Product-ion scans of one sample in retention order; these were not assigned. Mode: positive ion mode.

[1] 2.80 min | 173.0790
#mz,norm. int.
173.0780,100.00
150.0164,12.61
132.0044,10.27
147.0276,9.39
157.0815,9.39
170.0702,9.39
109.1040,8.80
99.0406,8.50
149.9451,8.21
79.0540,7.92
130.9982,7.92
116.9884,7.04
143.9966,7.04
122.0225,6.74
155.9805,4.99
161.0744,4.99
161.1308,4.99
138.9783,3.23

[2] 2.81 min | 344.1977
#mz,norm. int.
200.0992,100.00
263.1420,83.64
325.2597,26.29
158.0502,20.91
167.0577,18.42
212.9516,17.60
201.0908,16.77
264.1462,13.66
191.0952,12.01
184.9587,11.60
124.0017,11.39
179.9552,9.52
231.1914,9.52
235.9702,9.31
326.2567,8.91
146.0061,8.49
222.1068,8.49
212.0099,8.28

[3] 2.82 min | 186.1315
#mz,norm. int.
163.1153,100.00
181.1254,69.63
186.1317,61.28
145.1062,10.89
164.1165,8.78
127.0927,7.51
182.1283,7.33
93.0367,4.79
75.0251,3.27
107.0529,2.81

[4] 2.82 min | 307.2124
#mz,norm. int.
307.2119,100.00
171.0148,68.70
223.1162,19.34
153.0033,17.58
155.0168,16.11
137.0097,14.59
239.1127,12.52
121.0144,8.89
172.0149,6.38
170.9902,5.06
224.1176,4.27
189.0248,4.07
303.0906,3.95
285.0706,2.95
139.0222,2.83
240.1122,2.63
122.0146,2.55
305.1368,2.55

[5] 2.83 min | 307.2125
#mz,norm. int.
307.2127,100.00
171.0152,41.89
223.1189,15.84
155.0187,15.41
153.0027,10.11
239.1125,9.20
285.0710,7.69
137.0088,6.54
121.0131,6.45
224.1142,4.57
172.0150,4.37
303.0849,3.93
240.1185,2.98
289.2019,2.76
173.0092,2.73
138.0086,2.15
139.0238,2.10
305.1587,1.93

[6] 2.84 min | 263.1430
#mz,norm. int.
200.0999,100.00
167.0567,15.44
191.0940,12.74
201.0999,12.34
239.1138,7.42
158.0525,6.92
125.0136,5.82
101.0041,5.22
102.9931,4.91
152.9980,4.82
209.1046,4.82
176.9375,4.61
181.8959,4.61
116.0071,4.21
160.0525,4.21
116.1205,4.11
156.9856,3.81
124.0023,3.61

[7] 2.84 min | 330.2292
#mz,norm. int.
307.2122,100.00
171.0139,54.30
137.0078,21.44
223.1178,20.74
308.2151,12.34
155.0172,11.10
230.0451,10.82
153.0064,10.61
239.1165,8.27
172.0108,7.24
121.0140,6.62
309.2137,5.31
224.1195,3.58
149.0604,2.83
231.0348,2.83
135.1174,2.69
289.1967,2.55
122.0146,2.48

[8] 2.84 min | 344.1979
#mz,norm. int.
263.1431,100.00
200.0999,76.61
264.1448,26.44
325.2580,18.93
209.1048,16.08
158.0552,15.71
185.0944,12.50
307.2437,11.43
167.0558,9.47
135.1183,8.57
327.2286,8.57
81.0715,8.22
329.1521,7.68
83.0547,7.32
212.9505,7.32
184.9601,7.14
199.9560,7.14
233.1942,6.96

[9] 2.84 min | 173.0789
#mz,norm. int.
173.0782,100.00
150.0149,52.54
109.1041,10.77
157.9742,10.77
162.0453,10.77
160.0811,9.77
117.9321,9.43
167.9525,9.43
85.0663,8.75
131.0847,8.75
122.0218,7.41
149.9406,7.41
131.1091,6.40

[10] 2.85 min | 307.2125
#mz,norm. int.
307.2122,100.00
171.0136,48.27
223.1183,17.42
155.0185,12.93
239.1132,12.67
153.0024,12.29
137.0090,10.30
285.0745,7.22
121.0141,5.21
303.0838,4.71
173.0091,3.27
172.0151,3.24
224.1128,2.86
289.2042,2.51
240.1205,2.25
156.0163,1.85
305.1667,1.37
274.0868,1.33

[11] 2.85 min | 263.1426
#mz,norm. int.
200.1000,100.00
167.0575,42.53
158.0517,41.26
263.1432,35.91
125.0112,20.31
255.0939,15.11
230.0978,11.18
149.0476,10.24
168.0588,9.92
191.0985,9.77
225.0340,7.71
154.0005,7.56
201.1041,7.09
157.0004,6.93
212.0557,5.98
254.1408,5.98
204.0863,5.83
124.0046,5.67

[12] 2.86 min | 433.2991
#mz,norm. int.
433.2991,100.00
431.2342,35.03
228.9938,20.43
197.0124,20.07
213.0088,18.98
344.9309,16.06
214.9868,15.70
247.0074,15.33
194.9959,14.97
231.0158,14.60
388.0454,12.77
75.0264,12.04
87.9011,12.04
431.0226,11.68
186.0574,10.95
297.0795,10.95
355.1184,10.95
181.9802,10.22

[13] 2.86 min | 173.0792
#mz,norm. int.
173.0775,100.00
150.0150,83.59
143.0797,13.11
165.0168,12.71
153.9651,12.29
132.0121,11.47
161.0581,11.07
149.0947,10.66
170.0250,7.79
133.9321,7.38
150.1423,7.38

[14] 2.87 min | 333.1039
#mz,norm. int.
333.1059,100.00
230.0462,24.11
308.2166,6.33
309.2060,2.80
243.0541,2.43
231.0524,2.32
172.0150,1.77
184.0402,1.53
176.0231,1.25
310.2036,1.25
171.0104,1.23
223.1219,1.07
307.2090,1.07
297.2447,1.05
155.0143,0.99
318.7540,0.99
229.0430,0.94
173.0119,0.85

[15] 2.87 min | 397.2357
#mz,norm. int.
397.2355,100.00
395.2259,90.53
354.9921,10.81
227.1127,9.91
107.9616,9.69
354.0254,9.69
379.2277,8.78
260.8599,8.11
154.9408,7.66
337.1078,7.21
167.0692,6.76
236.1125,6.76
333.1381,6.76
277.9828,6.53
246.1290,6.30
202.9676,6.08
134.9412,5.86
263.9757,5.86

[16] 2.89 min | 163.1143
#mz,norm. int.
137.0564,100.00
149.0639,75.68
163.1151,51.37
128.0486,27.56
119.0261,20.54
122.0497,20.54
135.0763,17.83
145.1075,17.83
151.0548,17.30
160.0659,14.05
84.9569,13.51
102.9648,13.51
120.9778,13.51
140.0569,12.43
85.1036,11.89
157.0023,11.89
117.9572,11.35
141.0149,10.81

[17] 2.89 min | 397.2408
#mz,norm. int.
397.2382,100.00
395.2228,29.32
375.1404,9.38
380.2267,9.05
357.2260,7.54
282.0853,7.04
79.0227,6.87
135.0892,6.70
337.0655,6.03
288.0525,5.69
362.0809,5.69
327.9297,5.36
167.0312,5.19
317.1514,5.03
256.0830,4.86
379.2233,4.69
381.2376,4.52
258.1233,4.35

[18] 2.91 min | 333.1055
#mz,norm. int.
333.1049,100.00
230.0443,53.47
171.0120,13.37
280.0952,11.14
263.1392,10.39
309.0703,9.16
224.1211,8.91
309.2168,8.66
156.0156,8.42
245.0725,8.42
210.0417,7.67
224.0817,7.67
308.2061,7.67
331.1447,7.67
95.0158,7.43
277.0998,7.43
173.0516,7.18
185.1292,6.68

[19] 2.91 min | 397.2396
#mz,norm. int.
397.2373,100.00
395.2226,47.34
379.2341,8.26
297.2563,5.01
381.2254,5.01
187.1449,4.72
395.0566,4.72
326.0491,4.57
375.0956,4.57
356.9295,4.28
368.8903,4.28
113.0005,4.13
207.0608,4.13
317.1445,4.13
274.9785,3.69
337.2020,3.69
339.2207,3.69
365.1746,3.69

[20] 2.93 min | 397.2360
#mz,norm. int.
397.2398,100.00
395.2214,49.73
379.3112,6.85
208.1353,6.67
178.0069,6.30
298.0569,6.12
207.9773,5.58
269.0872,5.40
167.0498,5.22
176.9774,5.22
245.1906,5.22
390.0182,5.22
395.0641,5.22
158.9927,4.86
185.0748,4.86
365.4305,4.86
85.0561,4.68
279.9628,4.68

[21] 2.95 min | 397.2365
#mz,norm. int.
395.2204,100.00
397.2376,92.53
344.0737,10.19
379.2288,8.53
378.1663,7.90
277.9774,7.28
283.1712,6.86
297.1088,6.65
303.0322,6.65
325.0662,6.65
167.0063,6.45
181.0058,6.45
216.1123,6.24
283.0945,6.24
95.0841,5.82
136.0482,5.82
185.0396,5.40
276.0110,5.40

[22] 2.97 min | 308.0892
#mz,norm. int.
303.0815,100.00
285.0747,95.95
286.0768,42.68
171.0176,28.34
308.0883,26.17
171.0395,14.01
292.1100,12.15
257.0425,11.52
177.1274,11.21
209.1614,11.21
287.0721,11.21
304.0946,11.21
216.9137,10.59
180.0449,9.97
205.1212,9.97
271.2036,9.97
290.9082,9.97
83.0498,9.66

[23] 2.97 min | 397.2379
#mz,norm. int.
397.2411,100.00
395.2222,35.13
379.2258,12.52
339.2276,7.85
372.2003,7.48
191.0189,7.29
380.3253,7.10
220.1329,6.54
319.0067,6.54
224.0366,6.17
358.9404,6.17
293.0862,5.98
322.0367,5.98
322.1993,5.98
362.2383,5.98
377.1214,5.98
225.9669,5.80
255.1474,5.61

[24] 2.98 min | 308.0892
#mz,norm. int.
285.0737,100.00
303.0821,78.66
308.0880,70.75
286.0721,27.27
304.0808,22.53
153.0011,22.13
253.1400,17.40
182.0601,16.99
151.0376,16.21
279.2421,15.42
218.0742,15.01
233.0025,14.62
287.0685,14.23
135.0802,13.44
281.0054,13.44
285.2024,13.44
304.0340,13.44
121.0156,12.26

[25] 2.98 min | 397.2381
#mz,norm. int.
397.2382,100.00
395.2222,64.50
237.0919,8.14
379.2310,8.14
206.9335,7.69
207.1379,7.69
335.2165,7.46
260.1763,7.24
214.9762,7.01
132.9659,6.79
253.0579,6.79
377.2154,6.79
141.9600,6.56
380.3210,6.34
208.9506,6.11
341.2211,6.11
351.6727,6.11
374.9794,6.11

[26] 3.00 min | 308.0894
#mz,norm. int.
285.0712,100.00
303.0849,54.05
308.0901,33.37
286.0750,26.44
304.0866,12.16
77.0222,8.20
274.0956,8.06
99.0444,7.50
284.1978,6.79
241.1163,6.22
268.0255,5.37
276.0663,5.23
223.0419,4.95
278.7013,4.95
306.2466,4.81
292.0996,4.53
284.6996,4.39
213.0443,4.24

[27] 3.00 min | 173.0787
#mz,norm. int.
173.0794,100.00
150.0157,28.49
84.9572,15.82
137.9840,14.56
131.1091,7.91
131.9347,6.96
143.9752,6.96
132.0013,5.06

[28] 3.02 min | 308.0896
#mz,norm. int.
285.0724,100.00
303.0814,55.42
308.0887,28.98
286.0742,7.57
303.0329,6.70
151.0354,5.60
267.0566,5.05
163.0821,4.83
169.0261,4.39
171.0187,3.95
271.7028,3.95
166.9864,3.73
298.1028,3.73
111.0445,3.62
300.8857,3.62
153.0531,3.51
79.0487,3.29
233.1279,3.29

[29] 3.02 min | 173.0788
#mz,norm. int.
173.0784,100.00
150.0112,24.21
122.0116,19.84
149.9418,11.90
141.0490,10.71
99.0053,9.52
150.9418,7.14
149.0551,6.35
138.1374,5.95
104.0062,4.76
157.8773,4.76

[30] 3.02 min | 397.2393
#mz,norm. int.
397.2374,100.00
395.2234,47.80
99.0582,4.17
165.0178,4.05
341.1836,4.05
378.8817,3.81
379.2272,3.81
395.1783,3.58
195.0882,3.46
319.1460,3.34
343.2669,3.34
185.0119,3.22
198.1595,3.22
305.1046,3.22
339.1103,3.10
209.0351,2.98
356.2602,2.98
267.2107,2.86

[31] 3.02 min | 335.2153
#mz,norm. int.
335.2174,100.00
333.2042,57.52
315.1096,12.78
233.1198,12.46
251.0892,12.14
311.0128,12.14
333.1113,10.86
179.0136,10.22
97.9957,9.27
169.0158,9.27
219.1329,9.27
283.0929,8.95
297.1985,8.95
231.0467,7.99
209.0349,7.67
309.1026,7.03
218.0448,6.71
290.1268,6.71

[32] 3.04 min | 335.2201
#mz,norm. int.
335.2156,100.00
333.2090,40.82
177.0297,11.95
289.0134,10.78
299.2098,9.62
283.0836,9.33
297.0779,9.33
202.1049,9.04
139.0377,8.75
184.9882,8.45
221.0533,8.45
202.9237,8.16
244.1267,7.87
95.0155,7.58
228.1957,7.58
297.2401,7.58
325.1254,7.58
224.9761,7.29

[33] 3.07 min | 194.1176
#mz,norm. int.
194.1191,100.00
135.0454,27.25
180.9807,11.47
134.9779,10.75
89.0586,10.03
186.0186,10.03
164.0476,8.96
181.0618,7.89
104.9462,7.53
129.9937,7.17
170.9521,6.09

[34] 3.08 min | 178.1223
#mz,norm. int.
178.1240,100.00
167.0262,21.26
97.0277,10.08
119.0504,9.33
163.0540,8.95
176.0182,8.95
159.0070,7.46
95.0821,7.09
152.0187,6.71
146.9742,4.48

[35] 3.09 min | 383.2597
#mz,norm. int.
383.2614,100.00
381.2389,39.79
347.1691,20.40
365.2517,20.40
115.9671,17.91
230.9951,17.91
138.0261,16.92
181.0910,16.92
206.0949,16.92
324.9928,15.92
127.0560,15.42
213.0857,15.42
102.0933,14.43
167.0200,14.43
225.1183,13.43
297.1010,13.43
153.0561,12.94
317.0060,12.94

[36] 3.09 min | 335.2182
#mz,norm. int.
335.2184,100.00
333.2032,56.98
300.1291,11.30
284.9915,8.84
217.1115,7.86
95.0722,7.62
294.9986,7.62
221.1049,7.12
315.0840,6.88
329.1255,6.88
224.0365,6.63
218.0921,6.39
219.9694,6.39
300.2057,6.39
111.0448,6.14
197.0383,6.14
167.0177,5.90
175.0690,5.90

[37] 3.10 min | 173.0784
#mz,norm. int.
173.0772,100.00
150.0109,38.45
131.9219,17.47
167.9495,11.56
160.0749,8.60
132.0003,8.06
121.0651,7.53
170.0085,6.99
133.1035,6.45
149.9399,6.18
168.9579,5.91
167.0249,5.38

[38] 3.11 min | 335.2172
#mz,norm. int.
335.2187,100.00
333.2031,83.64
330.0058,15.52
331.2267,15.52
304.8912,14.66
293.1314,13.79
157.0214,13.37
281.0130,12.93
227.2049,12.50
277.0082,12.50
265.9309,12.07
292.2031,12.07
125.0630,11.64
150.1428,11.21
216.0803,11.21
245.1131,11.21
166.0860,10.35
329.1027,10.35

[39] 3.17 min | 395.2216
#mz,norm. int.
395.2215,100.00
378.2488,7.53
333.1698,5.48
329.2211,4.93
380.1599,4.79
266.8047,4.66
186.9914,4.38
239.1411,4.38
336.2210,4.38
350.2762,4.38
189.0371,4.11
150.9774,3.97
353.2248,3.97
379.3176,3.97
185.0336,3.84
113.0980,3.70
170.1952,3.56
248.9511,3.56

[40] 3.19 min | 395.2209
#mz,norm. int.
395.2244,100.00
389.9174,4.86
347.0299,4.11
97.0093,3.74
357.8527,3.74
342.8980,3.61
222.8549,3.49
295.0301,3.49
372.0670,3.49
393.1630,3.49
157.0704,3.24
174.0435,3.24
375.2045,3.24
321.3161,3.11
323.1878,3.11
266.9186,2.99
316.1271,2.86
113.0294,2.74

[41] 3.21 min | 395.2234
#mz,norm. int.
395.2220,100.00
316.0821,7.34
349.6610,6.97
393.2885,6.79
374.7606,6.60
179.0187,6.42
285.9428,6.42
272.2160,6.24
341.1171,6.24
173.0934,6.05
349.3265,5.87
341.2582,5.69
380.2541,5.69
162.0626,5.51
249.1654,5.32
271.0939,5.32
339.2386,5.32
377.2039,5.32

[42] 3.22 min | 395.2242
#mz,norm. int.
395.2206,100.00
297.0311,6.71
367.1005,6.07
262.0094,5.27
278.9417,5.27
303.0771,5.27
271.1357,4.95
285.1457,4.47
353.2760,4.47
393.1932,4.47
129.0868,3.99
157.0674,3.99
185.0358,3.99
379.3103,3.99
371.1579,3.67
155.0556,3.35
250.9422,3.35
318.1465,3.35

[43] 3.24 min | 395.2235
#mz,norm. int.
395.2238,100.00
377.2210,10.75
393.2122,7.47
327.0945,6.92
109.0961,6.19
391.0118,6.01
243.0742,5.83
132.9807,5.65
344.0306,5.65
379.3130,5.65
213.0949,5.47
312.2105,5.47
210.9009,5.28
275.1378,5.28
236.0457,5.10
259.9317,5.10
348.1970,4.92
363.2816,4.92

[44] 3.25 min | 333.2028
#mz,norm. int.
333.2022,100.00
279.2303,32.28
249.1380,22.05
210.0591,15.75
291.2049,13.78
127.1106,12.99
81.0324,12.60
295.0583,12.60
226.1075,12.21
243.2077,12.21
291.0153,12.21
300.1738,11.81
216.1098,11.02
221.9940,11.02
271.0918,11.02
280.2260,11.02
255.0735,10.63
292.9066,10.63

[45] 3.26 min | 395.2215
#mz,norm. int.
395.2226,100.00
379.3117,21.50
81.0702,8.60
262.1081,7.10
210.2583,6.54
279.2336,5.80
321.0529,5.61
393.2073,5.61
296.9875,5.23
313.2048,5.05
165.1427,4.86
368.8780,4.67
249.0180,4.49
79.0203,4.30
226.9221,4.30
364.1412,4.30
215.0110,4.11
322.8766,4.11

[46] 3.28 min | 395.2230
#mz,norm. int.
395.2221,100.00
339.2362,16.81
231.9693,16.37
222.9932,15.04
354.2699,14.60
379.2567,13.72
352.3177,13.27
179.0311,12.83
379.2252,12.83
386.4210,12.83
321.2482,12.39
333.0340,11.94
327.0384,11.51
335.1960,11.51
179.0734,11.06
297.0582,11.06
393.2128,11.06
262.1309,10.62

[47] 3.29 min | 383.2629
#mz,norm. int.
381.2440,100.00
381.1892,17.20
169.1046,16.12
173.0174,15.41
252.9946,12.54
345.1043,11.83
133.0317,11.11
320.9738,11.11
328.2092,11.11
121.9831,10.39
95.0128,10.03
199.0823,9.67
330.0300,9.67
254.9073,9.32
179.0263,8.96
252.0022,8.96
299.8378,8.96
189.0190,8.24

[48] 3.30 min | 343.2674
#mz,norm. int.
343.2666,100.00
325.2567,77.83
341.2522,36.79
109.0994,26.88
240.2310,25.46
326.2524,20.29
95.0173,19.34
235.9644,18.40
77.0065,17.46
324.2203,17.46
252.1114,16.04
327.2171,15.10
241.2374,14.62
132.1040,14.15
327.2652,14.15
165.1618,12.73
113.0274,12.26
338.9664,12.26

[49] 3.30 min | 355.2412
#mz,norm. int.
355.2442,100.00
337.2179,32.64
335.1999,25.44
353.2742,23.36
339.2360,22.68
77.0045,16.49
254.2142,14.43
353.2349,14.09
96.0193,13.40
143.0497,13.40
80.9478,12.37
259.1211,12.37
353.3243,12.03
353.1968,11.34
276.1044,10.65
177.1243,9.97
319.9604,9.62
192.1502,9.28

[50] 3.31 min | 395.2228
#mz,norm. int.
395.2202,100.00
164.1203,8.97
352.0076,8.97
295.9855,8.71
338.9255,8.44
379.3104,8.44
206.1728,8.18
393.2303,8.18
252.9745,7.92
305.1676,7.92
289.0562,7.39
375.0629,7.39
375.2003,7.39
151.0252,6.86
251.9687,6.86
346.0936,6.86
184.0191,6.60
180.8839,6.34

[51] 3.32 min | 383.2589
#mz,norm. int.
383.2585,100.00
381.2404,82.08
340.0864,23.75
331.2200,16.66
123.1214,15.00
142.0960,13.75
354.0741,13.75
186.9803,13.33
338.9847,12.92
254.1064,11.66
356.1790,11.66
183.1341,10.83
291.1429,10.83
303.1957,10.83
192.0262,10.42
203.1083,10.00
208.0393,10.00
359.1665,10.00

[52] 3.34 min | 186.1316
#mz,norm. int.
163.1170,100.00
181.1261,49.19
186.1294,37.99
181.9508,37.21
84.9573,21.20
93.0360,21.20
145.1052,20.40
75.0269,20.00
158.0574,12.81
177.0261,12.00
179.9944,12.00
128.0961,11.60
119.0064,11.20
125.0351,11.20
163.9621,10.40
134.0721,10.00
159.0843,10.00
183.1274,9.20

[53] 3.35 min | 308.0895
#mz,norm. int.
285.0746,100.00
303.0822,72.07
308.0888,42.63
286.0706,14.34
304.0822,11.72
75.0259,6.40
171.0478,5.98
303.0476,5.49
274.0990,3.85
293.2134,3.85
232.1876,2.95
277.0780,2.95
287.0692,2.95
79.0197,2.87
151.0362,2.87
275.0096,2.87
296.0848,2.71
186.9783,2.62

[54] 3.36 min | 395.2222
#mz,norm. int.
395.2225,100.00
393.2087,16.15
379.3199,14.10
167.0674,11.28
83.0833,9.23
303.3384,8.97
347.0735,8.97
177.0158,8.20
342.2654,8.20
332.7099,7.95
197.0619,7.69
351.2698,7.69
300.9098,7.43
287.1107,7.18
313.0843,7.18
373.4311,7.18
377.9991,7.18
174.8995,6.92

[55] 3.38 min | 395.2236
#mz,norm. int.
395.2235,100.00
209.0808,20.00
227.2032,17.87
376.0686,16.17
197.0744,13.62
337.2278,12.77
297.1514,12.34
336.9673,12.34
350.2248,11.49
271.0964,11.07
281.2516,11.07
358.0741,11.07
153.8477,10.64
361.0202,10.64
204.0235,9.79
318.1473,9.79
376.1261,9.79
83.0127,9.36

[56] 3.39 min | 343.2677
#mz,norm. int.
325.2574,100.00
326.2538,76.41
341.2507,54.15
323.2412,30.14
327.2799,26.64
179.1468,25.77
159.0844,22.28
77.0071,21.84
325.1948,21.40
145.0217,18.77
245.1725,17.46
167.0227,16.16
135.0504,15.72
278.1569,15.72
248.2516,15.28
276.1186,14.85
96.0129,13.97
243.1708,13.97

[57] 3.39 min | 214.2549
#mz,norm. int.
214.2529,100.00
181.0977,9.97
149.9391,7.12
149.0115,6.23
172.0061,6.23
174.0567,6.05
131.9322,5.16
172.9675,5.16
143.9974,4.45
176.9989,4.45
155.1436,4.27
187.0588,3.92
191.0259,3.92
130.9591,3.74
151.9440,3.56
186.9926,3.38
202.1313,3.38

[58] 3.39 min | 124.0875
#mz,norm. int.
124.0869,100.00
97.0287,56.97
109.0475,43.06
109.0339,36.72
89.0184,32.92
113.9552,27.86

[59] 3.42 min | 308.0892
#mz,norm. int.
285.0735,100.00
303.0835,81.45
308.0932,38.06
286.0737,20.68
304.0872,16.92
267.0628,8.46
243.0240,7.64
171.0473,5.29
305.0829,5.05
269.2745,3.99
268.0691,3.88
306.2039,3.88
77.0403,3.76
159.0441,3.76
303.1629,3.76
262.0386,3.52
262.3000,3.52
201.0813,3.41

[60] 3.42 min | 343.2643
#mz,norm. int.
325.2568,100.00
343.2679,65.04
326.2603,52.29
341.2578,36.40
113.0234,19.43
95.0150,19.08
135.1149,18.02
159.0796,16.96
77.0050,16.26
131.0545,15.20
240.2273,14.49
327.2500,14.14
267.2703,13.07
89.1202,12.72
247.2487,11.66
213.1267,11.31
285.1466,11.31
111.1123,10.60

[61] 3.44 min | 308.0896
#mz,norm. int.
285.0723,100.00
303.0828,58.20
308.0871,25.95
304.0824,17.54
286.0775,16.69
171.0430,8.16
283.0645,8.04
77.0438,5.60
171.0105,5.24
285.1425,5.11
279.1612,4.75
151.0344,4.51
274.0885,4.51
282.1184,4.51
302.9977,4.39
148.8997,4.14
275.0487,4.14
251.0071,3.78

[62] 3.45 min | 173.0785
#mz,norm. int.
173.0789,100.00
150.0148,32.86
151.0884,12.72
132.0022,12.37
167.0203,12.37
130.9977,10.60
88.0109,10.25
90.9050,9.19
149.0051,9.19
130.0634,8.48
105.0134,8.13
128.0196,8.13
131.9238,7.07
102.9669,6.36

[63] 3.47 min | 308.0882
#mz,norm. int.
285.0732,100.00
303.0838,72.80
308.0887,40.92
286.0735,16.27
304.0840,8.48
285.0308,7.69
125.0201,5.33
171.0129,5.13
171.0410,5.03
93.0360,4.83
300.7133,3.85
77.0412,3.65
260.1216,3.55
274.0905,3.45
267.0669,3.25
284.1984,3.25
306.2451,3.25
306.2053,3.16

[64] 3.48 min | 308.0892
#mz,norm. int.
285.0726,100.00
303.0839,68.02
308.0859,32.54
286.0766,17.92
304.0907,14.87
95.0306,6.32
151.0350,6.09
267.0586,6.09
79.0214,5.62
155.0204,5.15
196.0625,4.68
285.3501,4.57
231.1779,4.45
293.2223,4.45
148.9389,3.63
179.0354,3.63
221.1519,3.63
291.0311,3.63

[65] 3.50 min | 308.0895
#mz,norm. int.
285.0735,100.00
303.0850,85.79
308.0887,45.75
286.0729,9.53
304.0840,9.53
171.0194,6.09
93.0351,5.48
149.0111,5.27
75.0345,5.17
77.0427,4.26
170.0811,3.45
171.0434,3.35
208.7887,3.35
212.0262,3.35
286.9528,3.24
289.0392,3.24
289.1353,3.24
77.0226,3.04

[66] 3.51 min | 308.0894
#mz,norm. int.
285.0739,100.00
303.0831,73.14
308.0876,19.19
286.0804,9.88
171.0426,8.08
304.0857,7.76
267.0607,7.10
79.0223,5.96
95.0332,5.47
261.0421,4.73
303.0462,4.16
197.0443,3.92
285.0121,3.35
269.9814,2.94
111.0490,2.86
147.0386,2.69
153.0583,2.69
146.0510,2.61

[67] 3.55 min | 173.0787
#mz,norm. int.
173.0771,100.00
150.0087,29.49
167.9801,9.23
128.1073,5.90
140.0319,5.64
149.9393,5.38
131.9454,4.87
150.0512,4.36
132.0003,4.10
167.9537,4.10
150.0965,2.82

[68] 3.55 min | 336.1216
#mz,norm. int.
336.1225,100.00
242.0482,25.56
334.2062,21.67
255.0265,21.11
246.1068,18.89
254.9606,18.89
291.1615,18.89
316.8248,17.78
203.0948,16.67
232.0361,16.12
260.0726,16.12
328.1574,15.55
277.1820,15.00
297.9572,13.89
153.0876,12.78
230.1832,12.78
230.9226,11.11
198.9741,10.55

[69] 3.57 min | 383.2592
#mz,norm. int.
383.2604,100.00
381.2496,20.23
214.1479,12.54
355.1364,12.25
207.1169,11.11
199.9409,9.69
255.1368,9.69
147.0599,9.12
296.0672,9.12
360.9756,9.12
80.9468,8.54
214.0030,7.98
214.0260,7.98
347.0452,7.69
207.0551,7.41
219.0536,7.41
352.9448,7.41
297.1247,7.12

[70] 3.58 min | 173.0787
#mz,norm. int.
173.0778,100.00
150.0131,13.07
156.0663,10.90
167.9532,10.08
168.0312,7.63
149.9407,6.54
168.9078,6.54
122.0180,6.27
155.0000,5.72
169.9742,5.45
131.9281,4.90

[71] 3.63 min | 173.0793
#mz,norm. int.
173.0791,100.00
150.0149,30.91
167.0229,7.31
116.9992,5.90
155.9718,4.50
150.9496,3.65

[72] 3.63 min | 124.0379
#mz,norm. int.
124.0404,100.00
109.0385,17.74
84.0581,12.07

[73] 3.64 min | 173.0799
#mz,norm. int.
173.0784,100.00
150.0155,18.93
163.0730,8.09
113.0347,6.17
79.0196,5.11
152.0549,5.11
167.9475,5.11
149.9477,4.90
170.9579,4.68

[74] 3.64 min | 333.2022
#mz,norm. int.
333.2000,100.00
331.2149,19.54
273.8851,18.18
221.1509,17.72
82.0704,16.37
310.1805,15.45
102.1013,15.00
149.0303,15.00
237.0132,14.55
286.9942,14.09
260.1765,13.64
331.1813,13.18
249.0169,12.73
248.0847,12.27
246.9808,11.36
79.0210,10.91
218.0081,10.91
305.2150,10.46

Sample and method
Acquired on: maXis
Run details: run type: blank
Data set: CalTech murine model autism study
